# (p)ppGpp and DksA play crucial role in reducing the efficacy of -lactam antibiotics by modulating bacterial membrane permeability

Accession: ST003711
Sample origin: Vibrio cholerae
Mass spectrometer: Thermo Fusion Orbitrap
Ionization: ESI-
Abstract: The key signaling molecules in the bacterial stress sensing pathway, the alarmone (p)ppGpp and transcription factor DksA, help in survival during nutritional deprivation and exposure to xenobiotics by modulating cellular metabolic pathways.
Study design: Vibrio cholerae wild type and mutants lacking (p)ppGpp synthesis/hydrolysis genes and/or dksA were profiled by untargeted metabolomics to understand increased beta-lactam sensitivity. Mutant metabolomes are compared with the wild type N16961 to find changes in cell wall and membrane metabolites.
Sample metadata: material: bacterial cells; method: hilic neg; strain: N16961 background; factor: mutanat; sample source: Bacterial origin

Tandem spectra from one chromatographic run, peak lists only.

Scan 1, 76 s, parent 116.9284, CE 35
1) 99.9254(1000)
2) 116.9281(788)
3) 59.0134(278)
4) 95.0824(75)

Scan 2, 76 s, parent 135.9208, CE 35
1) 61.9880(1000)
2) 108.0451(203)
3) 64.0686(162)
4) 116.9897(150)
5) 54.9827(140)

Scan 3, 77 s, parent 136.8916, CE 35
1) 136.8912(1000)
2) 79.9568(523)
3) 99.9253(472)
4) 93.0340(443)
5) 71.9879(190)
6) 84.8656(185)
7) 124.9306(170)

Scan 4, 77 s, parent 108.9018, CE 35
1) 50.0452(1000)
2) 76.8808(927)
3) 70.1004(854)
4) 83.0596(812)

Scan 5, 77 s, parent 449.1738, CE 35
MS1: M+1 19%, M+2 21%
1) 253.2169(1000)
2) 196.0377(49)
3) 78.9587(40)

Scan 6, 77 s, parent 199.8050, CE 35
1) 156.1021(1000)
2) 155.1069(857)
3) 176.8419(650)
4) 61.8885(630)
5) 53.9061(566)

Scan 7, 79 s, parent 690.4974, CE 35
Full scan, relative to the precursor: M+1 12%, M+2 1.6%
1) 255.2338(1000)
2) 253.2169(880)
3) 254.2204(842)
4) 690.4996(384)
5) 256.2361(307)
6) 257.2390(111)
7) 140.0114(62)
8) 78.9587(62)
9) 196.0373(51)
10) 227.2013(46)
11) 452.2766(41)

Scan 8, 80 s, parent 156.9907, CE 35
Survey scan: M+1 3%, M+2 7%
1) 59.0135(1000)

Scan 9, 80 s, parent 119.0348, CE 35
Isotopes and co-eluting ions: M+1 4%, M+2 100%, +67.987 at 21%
1) 59.0135(1000)

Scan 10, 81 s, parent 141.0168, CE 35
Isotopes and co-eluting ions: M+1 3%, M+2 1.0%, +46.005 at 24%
1) 59.0135(1000)
2) 78.9185(44)

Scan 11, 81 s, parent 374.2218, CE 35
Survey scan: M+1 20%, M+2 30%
1) 374.2203(1000)
2) 232.1087(267)
3) 59.0133(162)
4) 103.0818(131)
5) 251.1923(129)
6) 62.0410(125)
7) 268.8117(115)
8) 213.7982(111)
9) 306.8789(109)
10) 174.1234(107)
11) 200.1413(99)

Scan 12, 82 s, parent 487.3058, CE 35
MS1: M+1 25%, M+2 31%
1) 487.3050(1000)
2) 451.3294(23)
3) 149.0273(10)
4) 83.9311(8)
5) 484.7591(7)
6) 213.1577(7)

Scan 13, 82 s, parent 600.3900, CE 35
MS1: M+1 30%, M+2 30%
1) 600.3892(1000)
2) 255.2330(58)
3) 564.4116(40)
4) 253.2158(28)
5) 452.2764(28)
6) 108.9013(23)
7) 450.2636(19)
8) 511.1179(12)
9) 403.2213(12)
10) 331.3530(12)
11) 445.1640(12)
12) 345.2564(10)
13) 53.0756(9)

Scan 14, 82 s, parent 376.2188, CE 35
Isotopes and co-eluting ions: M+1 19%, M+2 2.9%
1) 376.2189(1000)
2) 108.9014(619)
3) 59.0134(446)
4) 66.0427(367)
5) 274.8454(352)
6) 115.1167(342)
7) 314.3434(331)
8) 128.0842(329)
9) 253.0297(324)
10) 148.9459(319)
11) 247.9571(315)
12) 197.0368(296)

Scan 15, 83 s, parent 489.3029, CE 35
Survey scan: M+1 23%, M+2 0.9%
1) 489.3027(1000)
2) 150.0009(44)
3) 444.0232(37)
4) 150.0153(34)
5) 431.3563(34)
6) 149.9863(33)
7) 350.1241(33)
8) 150.0080(33)
9) 168.9588(31)
10) 142.0228(30)
11) 283.9075(30)
12) 332.0311(29)
13) 400.7899(28)
14) 391.2482(28)
15) 424.0052(27)
16) 62.0529(27)
17) 294.1882(27)
18) 149.0261(26)

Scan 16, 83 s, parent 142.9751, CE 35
1) 59.0135(1000)
2) 80.9163(40)

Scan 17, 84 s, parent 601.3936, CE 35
1) 601.3915(1000)
2) 108.9013(103)
3) 225.8217(82)
4) 189.2138(77)
5) 382.0838(73)
6) 236.1636(73)
7) 309.3821(73)
8) 485.9007(68)
9) 120.0839(65)
10) 152.0704(57)

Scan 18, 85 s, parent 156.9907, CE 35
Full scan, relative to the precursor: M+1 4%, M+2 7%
1) 59.0135(1000)

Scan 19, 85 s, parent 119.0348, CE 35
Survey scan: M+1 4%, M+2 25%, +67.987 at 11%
1) 59.0135(1000)

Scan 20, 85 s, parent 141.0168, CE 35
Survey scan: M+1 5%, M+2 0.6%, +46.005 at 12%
1) 59.0135(1000)

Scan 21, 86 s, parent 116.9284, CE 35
1) 99.9254(1000)
2) 116.9282(721)
3) 59.0134(123)
4) 91.5218(57)

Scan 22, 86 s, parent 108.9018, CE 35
1) 104.0113(1000)
2) 66.7392(935)
3) 85.3926(915)
4) 54.6992(897)
5) 78.4965(892)
6) 73.6921(879)
7) 76.1497(876)
8) 78.5069(810)
9) 62.2523(796)
10) 94.9970(793)
11) 62.8792(786)
12) 51.1394(752)
13) 50.1322(731)

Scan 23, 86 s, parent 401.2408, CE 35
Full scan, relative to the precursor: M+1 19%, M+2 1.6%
1) 61.9880(1000)
2) 173.5421(48)

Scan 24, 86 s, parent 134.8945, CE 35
1) 134.8942(1000)
2) 99.9252(458)
3) 59.0135(206)
4) 107.0358(144)
5) 124.8728(101)

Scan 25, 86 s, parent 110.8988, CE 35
1) 79.8896(1000)
2) 81.0685(969)
3) 80.0159(950)

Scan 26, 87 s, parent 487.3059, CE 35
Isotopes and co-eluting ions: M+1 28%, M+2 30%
1) 487.3049(1000)
2) 108.9016(45)
3) 110.8984(28)
4) 147.0654(22)
5) 346.9087(22)
6) 78.8861(22)
7) 92.9274(22)
8) 87.0959(21)
9) 62.0093(19)

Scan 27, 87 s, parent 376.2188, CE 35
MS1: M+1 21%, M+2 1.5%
1) 376.2198(1000)
2) 108.9012(673)
3) 332.8994(552)
4) 144.9386(532)
5) 214.1805(522)
6) 76.9497(502)
7) 110.8982(500)
8) 59.0134(494)
9) 196.0079(487)
10) 97.9584(476)
11) 371.0305(462)
12) 69.0183(449)
13) 295.0976(438)
14) 286.9789(425)

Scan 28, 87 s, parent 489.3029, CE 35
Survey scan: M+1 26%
1) 489.3024(1000)
2) 108.9015(181)
3) 110.8985(89)
4) 92.9276(81)
5) 151.1366(66)
6) 312.3000(64)
7) 197.9332(63)
8) 233.8416(62)
9) 404.0237(62)
10) 168.0249(61)
11) 304.2480(59)
12) 106.1136(57)
13) 74.0726(56)
14) 145.1526(56)
15) 57.0807(54)

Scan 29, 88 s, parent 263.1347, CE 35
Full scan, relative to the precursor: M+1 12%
1) 108.9013(1000)
2) 173.5551(730)
3) 101.4656(516)
4) 57.1923(494)
5) 104.2272(479)
6) 130.2493(473)
7) 246.6656(469)
8) 74.4502(467)
9) 230.6972(466)
10) 121.4560(463)
11) 158.6041(456)
12) 229.4742(453)
13) 72.7100(443)
14) 54.8872(440)
15) 62.9311(430)
16) 54.4514(421)
17) 236.2983(412)
18) 53.2407(394)

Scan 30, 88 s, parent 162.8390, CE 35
1) 162.8387(1000)
2) 149.9991(302)
3) 61.9878(288)
4) 87.0084(260)
5) 150.0121(203)

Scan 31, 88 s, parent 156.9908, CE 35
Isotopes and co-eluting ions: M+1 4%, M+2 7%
1) 59.0135(1000)

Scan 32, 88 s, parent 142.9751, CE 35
1) 59.0135(1000)

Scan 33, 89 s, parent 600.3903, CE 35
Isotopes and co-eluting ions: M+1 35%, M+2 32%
1) 600.3886(1000)
2) 108.9015(87)
3) 110.8984(63)
4) 140.0604(61)
5) 310.9554(57)
6) 109.9033(53)
7) 258.0343(53)
8) 83.9940(53)
9) 256.1096(53)

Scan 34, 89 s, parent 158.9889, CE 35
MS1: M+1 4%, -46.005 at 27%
1) 59.0135(1000)
2) 61.0176(56)

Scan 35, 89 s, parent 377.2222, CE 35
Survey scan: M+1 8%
1) 110.8986(1000)
2) 248.7940(984)
3) 121.0620(927)
4) 82.0775(895)
5) 128.0227(875)
6) 139.0390(830)

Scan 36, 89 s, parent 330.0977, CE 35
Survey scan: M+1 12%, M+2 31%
1) 108.9015(1000)
2) 59.0132(126)
3) 107.0696(116)
4) 321.7710(106)
5) 235.7777(102)

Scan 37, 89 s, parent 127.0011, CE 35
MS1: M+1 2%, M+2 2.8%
1) 59.0135(1000)
2) 67.4598(78)
3) 75.2240(72)
4) 64.2072(68)
5) 65.2827(67)
6) 72.5808(66)
7) 93.1224(63)
8) 60.6053(61)

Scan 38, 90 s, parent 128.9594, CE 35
1) 82.6101(1000)
2) 108.2714(910)
3) 72.2512(896)
4) 59.7733(867)
5) 67.5017(836)
6) 67.0815(813)
7) 87.9550(798)
8) 66.3991(797)
9) 63.9875(788)

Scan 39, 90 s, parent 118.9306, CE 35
1) 59.0135(1000)

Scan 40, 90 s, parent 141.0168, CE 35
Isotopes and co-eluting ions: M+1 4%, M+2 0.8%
1) 59.0135(1000)

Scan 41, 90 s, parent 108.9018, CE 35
1) 67.0055(1000)
2) 87.8872(891)
3) 51.0000(867)
4) 101.8666(822)

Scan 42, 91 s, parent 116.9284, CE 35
1) 99.9254(1000)
2) 116.9282(754)
3) 59.0134(156)
4) 73.0289(47)

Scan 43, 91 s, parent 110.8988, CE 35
1) 89.3046(1000)
2) 66.5420(934)

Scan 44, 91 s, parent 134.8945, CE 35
1) 134.8942(1000)
2) 99.9255(473)
3) 59.0134(194)
4) 107.0494(112)
5) 60.9721(98)

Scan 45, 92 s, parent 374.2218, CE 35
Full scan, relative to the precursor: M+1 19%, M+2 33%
1) 116.9282(1000)
2) 374.2207(674)
3) 108.9015(571)
4) 94.9245(352)
5) 59.0134(352)
6) 92.9276(241)
7) 358.0940(214)
8) 212.9738(195)
9) 104.9320(175)
10) 65.9444(164)

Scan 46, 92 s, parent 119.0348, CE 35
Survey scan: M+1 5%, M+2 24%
1) 59.0135(1000)

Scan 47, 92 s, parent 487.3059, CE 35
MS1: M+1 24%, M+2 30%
1) 487.3050(1000)
2) 108.9016(206)
3) 110.8983(154)
4) 260.7616(46)
5) 112.8956(44)
6) 75.8919(42)
7) 479.1375(41)
8) 53.0661(41)
9) 221.7891(40)
10) 181.0191(39)
11) 235.2086(38)
12) 51.0727(38)
13) 60.0653(37)
14) 282.0627(37)

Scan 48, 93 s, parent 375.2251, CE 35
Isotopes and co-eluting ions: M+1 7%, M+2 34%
1) 116.9282(1000)
2) 92.9276(375)
3) 108.9015(260)
4) 59.0136(232)
5) 94.9246(224)
6) 118.9301(200)
7) 269.3103(191)
8) 63.0891(175)
9) 261.8669(168)

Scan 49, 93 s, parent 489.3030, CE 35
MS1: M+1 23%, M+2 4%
1) 489.3021(1000)
2) 108.9014(733)
3) 110.8985(573)
4) 434.5111(182)
5) 469.2104(170)
6) 346.0372(166)
7) 116.0048(164)
8) 92.9273(162)
9) 376.0387(157)
10) 407.0535(155)
11) 344.7199(150)
12) 199.8619(144)
13) 111.8468(140)
14) 128.9102(138)
15) 179.9168(129)
16) 54.0294(128)

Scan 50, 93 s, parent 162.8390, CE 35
1) 162.8385(1000)
2) 61.9879(135)
3) 84.0669(84)

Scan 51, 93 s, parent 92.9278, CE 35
1) 65.0140(1000)
2) 65.9980(606)
3) 66.0854(598)
4) 58.9986(560)
5) 59.0135(548)

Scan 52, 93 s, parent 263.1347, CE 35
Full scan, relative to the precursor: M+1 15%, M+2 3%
1) 108.9016(1000)
2) 112.8962(365)
3) 110.8985(283)
4) 209.2508(183)
5) 153.1655(175)
6) 92.9273(170)

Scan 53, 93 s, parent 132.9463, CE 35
1) 59.0136(1000)
2) 97.9308(357)

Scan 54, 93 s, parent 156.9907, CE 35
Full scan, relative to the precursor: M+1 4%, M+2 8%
1) 59.0135(1000)

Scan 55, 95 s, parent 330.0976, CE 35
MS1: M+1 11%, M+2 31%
1) 108.9016(1000)

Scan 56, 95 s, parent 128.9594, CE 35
1) 115.4771(1000)
2) 65.2473(899)
3) 74.1626(839)
4) 56.2267(785)
5) 120.0377(754)

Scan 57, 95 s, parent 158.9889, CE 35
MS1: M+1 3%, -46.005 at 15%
1) 59.0135(1000)
2) 116.9281(41)

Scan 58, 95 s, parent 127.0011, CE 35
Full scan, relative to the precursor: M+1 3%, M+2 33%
1) 59.0135(1000)
2) 85.4915(140)
3) 63.4413(139)
4) 112.7197(136)
5) 78.6624(131)
6) 115.2350(125)
7) 91.3264(118)
8) 71.8738(115)
9) 71.7277(112)
10) 81.2246(112)
11) 88.9695(108)

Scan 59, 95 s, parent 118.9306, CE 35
1) 59.0135(1000)

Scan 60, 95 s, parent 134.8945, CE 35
1) 134.8942(1000)
2) 99.9254(453)

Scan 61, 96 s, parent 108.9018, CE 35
1) 108.9013(1000)
2) 88.3459(289)
3) 92.8226(272)
4) 103.6622(259)
5) 61.1938(253)
6) 102.6200(238)
7) 58.2470(236)
8) 71.1462(235)

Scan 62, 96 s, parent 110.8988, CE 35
1) 110.8984(1000)
2) 64.0855(280)
3) 63.9236(271)

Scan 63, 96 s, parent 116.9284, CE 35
1) 99.9254(1000)
2) 116.9281(647)
3) 59.0133(142)

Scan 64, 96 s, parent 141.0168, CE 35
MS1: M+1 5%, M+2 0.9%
1) 59.0135(1000)

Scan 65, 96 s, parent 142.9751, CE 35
1) 59.0135(1000)

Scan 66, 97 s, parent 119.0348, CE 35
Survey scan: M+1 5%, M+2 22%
1) 59.0135(1000)

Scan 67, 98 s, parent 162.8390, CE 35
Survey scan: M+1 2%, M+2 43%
1) 162.8383(1000)
2) 131.0341(83)
3) 54.9759(71)
4) 57.0863(64)

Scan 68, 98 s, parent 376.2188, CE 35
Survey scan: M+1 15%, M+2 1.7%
1) 94.9245(1000)
2) 84.0063(952)
3) 311.2689(946)
4) 62.9935(932)
5) 291.1730(909)
6) 321.8327(886)
7) 53.9838(862)
8) 98.9956(830)

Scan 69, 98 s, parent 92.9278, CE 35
1) 92.9275(1000)
2) 65.0141(501)
3) 59.0133(480)
4) 65.9980(455)
5) 56.8913(393)
6) 82.0693(359)

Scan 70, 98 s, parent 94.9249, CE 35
1) 79.9568(1000)
2) 94.9246(425)
3) 62.0690(281)

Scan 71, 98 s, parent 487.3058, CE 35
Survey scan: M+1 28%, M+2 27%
1) 487.3045(1000)
2) 110.8984(340)
3) 108.9013(300)
4) 256.7667(106)
5) 236.0087(102)
6) 344.8495(95)
7) 59.0113(93)

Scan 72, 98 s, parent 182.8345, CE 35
1) 108.9016(1000)
2) 173.5427(87)
3) 59.4971(57)
4) 90.1861(51)
5) 111.0539(51)
6) 168.4235(50)
7) 59.3514(49)
8) 161.6443(48)
9) 153.7950(47)
10) 150.9432(47)
11) 114.7054(47)
12) 50.4942(45)
13) 54.6621(45)

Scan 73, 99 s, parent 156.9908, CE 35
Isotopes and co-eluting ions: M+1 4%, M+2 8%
1) 59.0135(1000)

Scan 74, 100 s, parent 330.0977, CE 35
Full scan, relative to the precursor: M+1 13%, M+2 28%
1) 108.9016(1000)
2) 145.8958(59)
3) 221.1535(57)
4) 77.9797(57)
5) 276.9312(57)
6) 69.0026(56)
